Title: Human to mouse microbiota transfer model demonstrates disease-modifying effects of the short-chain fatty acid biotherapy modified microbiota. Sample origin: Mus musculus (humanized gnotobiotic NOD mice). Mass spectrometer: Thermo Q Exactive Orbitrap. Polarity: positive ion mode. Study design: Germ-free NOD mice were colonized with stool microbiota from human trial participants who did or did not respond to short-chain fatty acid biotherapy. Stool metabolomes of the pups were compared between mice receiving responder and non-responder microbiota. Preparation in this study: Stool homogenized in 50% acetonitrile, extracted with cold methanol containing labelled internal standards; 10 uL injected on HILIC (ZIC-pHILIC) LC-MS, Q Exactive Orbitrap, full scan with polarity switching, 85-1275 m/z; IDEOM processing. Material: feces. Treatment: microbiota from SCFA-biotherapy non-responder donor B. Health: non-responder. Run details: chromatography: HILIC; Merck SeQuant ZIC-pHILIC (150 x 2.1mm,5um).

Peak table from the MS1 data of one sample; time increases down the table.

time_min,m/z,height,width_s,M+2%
13.58,304.1641,1.3e6,12,-
13.60,296.1608,3.2e6,16,-
13.60,259.1022,3.2e6,16,-
13.60,307.1011,2.4e6,40,-
13.60,399.1378,1.5e6,17,-
13.60,172.1198,1.2e6,41,-
13.61,363.1883,9.8e5,16,-
13.63,304.1504,3.6e6,46,-
13.63,444.2771,3.4e6,45,-
13.63,377.1548,2.9e6,20,-
13.63,212.0414,1.4e6,18,-
13.63,328.1393,1.1e6,17,-
13.66,315.1145,1.5e6,24,-
13.66,396.1871,1.3e6,16,-
13.66,660.2793,1.1e6,14,-
13.68,343.1695,2.7e6,21,-
13.68,168.0656,1.5e6,4,-
13.68,360.0706,1.0e6,15,-
13.68,359.1574,9.9e5,17,-
13.69,164.0923,3.5e6,20,-
13.69,95.0603,1.7e6,11,-
13.69,168.0922,1.5e6,17,-
13.69,401.1677,1.3e6,30,-
13.71,286.0539,4.2e6,25,-
13.71,240.0979,1.8e6,35,-
13.71,145.1088,1.3e6,60,-
13.71,344.1344,1.1e6,36,-
13.72,248.1247,3.3e6,17,-
13.72,378.1772,3.0e6,27,-
13.72,384.2133,1.9e6,17,-
13.72,335.1619,1.8e6,15,-
13.72,184.0722,1.8e6,26,-
13.72,294.1815,1.5e6,14,-
13.72,345.1779,1.1e6,15,-
13.72,369.1653,1.1e6,18,-
13.72,385.1605,1.0e6,21,-
13.74,348.0709,3.6e6,16,-
13.74,376.1724,2.0e6,18,-
13.74,138.0553,1.9e6,16,-
13.74,95.0604,1.8e6,9,-
13.74,288.1210,1.7e6,35,-
13.74,210.0403,1.6e6,17,-
13.74,244.1298,1.2e6,21,-
13.74,509.2616,1.1e6,16,-
13.74,428.1756,1.1e6,41,-
13.74,287.0882,1.1e6,19,-
13.75,245.1248,1.7e6,19,-
13.75,458.1885,1.3e6,22,-
13.77,264.0719,4.3e6,23,-
13.77,169.0742,2.0e6,18,-
13.77,365.1063,1.5e6,56,-
13.77,300.1670,1.5e6,18,-
13.77,350.1710,1.2e6,11,-
13.77,341.1835,9.8e5,20,-
13.78,150.0765,1.9e6,18,-
13.78,254.1136,1.4e6,28,-
13.78,144.0659,1.3e6,79,-
13.80,226.0714,5.0e6,55,-
13.80,214.0717,4.8e6,36,-
13.81,187.1083,3.1e6,19,-
13.83,329.1322,1.3e6,17,-
13.83,268.1181,1.0e6,18,-
13.84,375.1760,2.0e6,40,-
13.86,304.1380,1.8e6,13,-
13.86,227.1396,1.8e6,16,-
13.86,309.1815,1.1e6,15,-
13.86,291.1194,1.1e6,22,-
13.87,417.1981,4.4e6,23,-
13.87,132.1022,4.2e6,16,-
13.87,314.1361,2.1e6,16,-
13.87,351.2284,1.4e6,17,-
13.87,121.0687,1.1e6,15,-
13.87,358.1340,1.0e6,28,-
13.89,421.1820,2.2e6,16,-
13.89,308.1538,1.2e6,16,-
13.89,471.1906,1.1e6,10,-
13.89,257.1249,1.1e6,21,-
13.90,217.0689,3.9e6,17,-
13.90,274.1880,3.7e6,17,-
13.90,313.1761,2.8e6,16,-
13.90,294.1057,2.8e6,13,-
13.90,388.1606,1.4e6,20,-
13.90,112.0871,1.0e6,95,-
13.90,212.1129,1.0e6,20,-
13.92,192.0871,4.1e6,16,-
13.92,316.1508,3.8e6,18,-
13.92,322.1765,3.5e6,18,-
13.92,230.1139,2.4e6,16,-
13.92,224.0928,2.3e6,35,-
13.92,191.1033,1.8e6,19,-
13.93,258.1334,2.7e6,29,-
13.93,178.1080,2.0e6,15,-
13.93,173.0926,1.9e6,15,-
13.93,226.0827,1.7e6,14,-
13.95,283.1648,2.0e6,30,-
13.95,312.1561,1.2e6,12,-
13.95,283.1281,1.1e6,23,-
13.96,278.0639,3.3e6,30,-
13.98,90.0551,4.3e6,14,-
13.98,344.1558,2.5e6,45,-
